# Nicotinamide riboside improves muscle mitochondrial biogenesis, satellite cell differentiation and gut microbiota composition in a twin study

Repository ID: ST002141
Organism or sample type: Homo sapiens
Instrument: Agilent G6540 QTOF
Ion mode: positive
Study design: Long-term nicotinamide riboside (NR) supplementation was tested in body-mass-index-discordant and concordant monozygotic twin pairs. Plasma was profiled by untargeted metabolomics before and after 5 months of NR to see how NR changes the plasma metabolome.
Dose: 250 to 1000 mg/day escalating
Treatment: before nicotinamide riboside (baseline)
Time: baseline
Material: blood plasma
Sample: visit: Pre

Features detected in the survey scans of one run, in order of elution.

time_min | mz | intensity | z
7.06 | 565.565 | 6.7e2 | -
7.07 | 172.955 | 4.9e2 | -
7.08 | 222.113 | 8.2e2 | -
7.09 | 203.064 | 5.9e2 | -
7.09 | 310.115 | 5.7e2 | -
7.10 | 145.077 | 4.3e2 | -
7.10 | 282.281 | 4.2e2 | -
7.11 | 174.956 | 6.0e2 | -
7.11 | 279.160 | 5.5e2 | -
7.11 | 336.316 | 5.3e2 | -
7.11 | 453.397 | 4.1e2 | -
7.13 | 130.097 | 1.1e3 | -
7.13 | 277.043 | 8.3e2 | -
7.13 | 380.339 | 6.5e2 | -
7.13 | 143.958 | 4.8e2 | -
7.13 | 469.391 | 4.7e2 | -
7.14 | 197.101 | 1.9e3 | -
7.14 | 349.231 | 1.8e3 | -
7.14 | 116.071 | 9.9e2 | -
7.14 | 186.981 | 8.5e2 | -
7.14 | 405.151 | 6.7e2 | -
7.14 | 158.092 | 5.6e2 | -
7.14 | 168.122 | 5.3e2 | -
7.14 | 521.130 | 5.1e2 | -
7.14 | 90.935 | 4.8e2 | -
7.14 | 272.233 | 4.5e2 | -
7.14 | 363.309 | 4.2e2 | -
7.15 | 184.985 | 1.4e3 | -
7.15 | 520.120 | 5.3e2 | -
7.17 | 428.337 | 5.3e2 | -
7.17 | 369.001 | 4.1e2 | -
7.18 | 394.165 | 7.6e2 | -
7.18 | 351.330 | 4.5e2 | -
7.19 | 105.954 | 1.3e3 | -
7.19 | 237.233 | 6.3e2 | -
7.19 | 571.460 | 5.0e2 | -
7.19 | 205.082 | 4.1e2 | -
7.20 | 336.323 | 6.9e2 | -
7.20 | 162.124 | 4.5e2 | -
7.21 | 364.340 | 7.6e2 | -
7.23 | 377.329 | 4.3e2 | -
7.24 | 198.158 | 5.3e2 | -
7.24 | 103.050 | 4.2e2 | -
7.25 | 243.288 | 5.9e2 | -
7.25 | 112.039 | 5.5e2 | -
7.25 | 133.075 | 4.7e2 | -
7.26 | 437.345 | 4.7e2 | -
7.26 | 311.313 | 4.5e2 | -
7.28 | 110.071 | 5.7e2 | -
7.29 | 199.131 | 8.5e2 | -
7.29 | 247.037 | 6.1e2 | -
7.30 | 84.081 | 2.6e3 | -
7.30 | 347.138 | 1.7e3 | -
7.30 | 129.102 | 1.5e3 | -
7.30 | 142.098 | 5.9e2 | -
7.30 | 515.105 | 4.5e2 | -
7.31 | 169.096 | 8.0e2 | -
7.31 | 369.122 | 5.9e2 | -
7.31 | 191.076 | 5.0e2 | -
7.31 | 195.185 | 4.6e2 | -
7.31 | 358.367 | 4.6e2 | -
7.32 | 168.123 | 6.8e2 | -
7.32 | 162.112 | 5.2e2 | -
7.32 | 322.286 | 4.4e2 | -
7.33 | 104.071 | 1.2e3 | -
7.33 | 707.490 | 4.3e2 | -
7.35 | 233.023 | 6.8e2 | -
7.36 | 70.065 | 2.0e3 | -
7.36 | 294.206 | 4.0e2 | -
7.37 | 239.150 | 4.5e2 | -
7.37 | 165.112 | 4.1e2 | -
7.38 | 182.985 | 1.8e3 | -
7.38 | 131.929 | 4.3e2 | -
7.39 | 312.325 | 4.8e2 | -
7.40 | 229.197 | 4.5e2 | -
7.41 | 141.959 | 1.3e3 | -
7.41 | 346.009 | 8.4e2 | -
7.41 | 242.222 | 5.3e2 | -
7.41 | 226.179 | 4.2e2 | -
7.42 | 435.318 | 7.8e2 | -
7.42 | 413.267 | 4.9e2 | -
7.42 | 325.201 | 4.2e2 | -
7.43 | 408.368 | 1.1e3 | -
7.43 | 103.050 | 5.9e2 | -
7.43 | 428.334 | 4.5e2 | -
7.43 | 600.469 | 4.1e2 | -
7.45 | 172.956 | 9.3e2 | -
7.45 | 384.404 | 6.3e2 | -
7.45 | 336.320 | 5.8e2 | -
7.46 | 266.223 | 4.3e2 | -
7.47 | 537.534 | 1.1e3 | 1
7.47 | 227.174 | 8.5e2 | -
7.47 | 364.340 | 8.3e2 | -
7.47 | 137.071 | 5.0e2 | -
7.47 | 111.055 | 5.0e2 | -
7.47 | 134.044 | 4.5e2 | -
7.48 | 380.337 | 1.0e3 | 1
7.48 | 225.131 | 8.3e2 | -
7.48 | 226.159 | 6.2e2 | -
7.49 | 125.986 | 7.0e2 | -
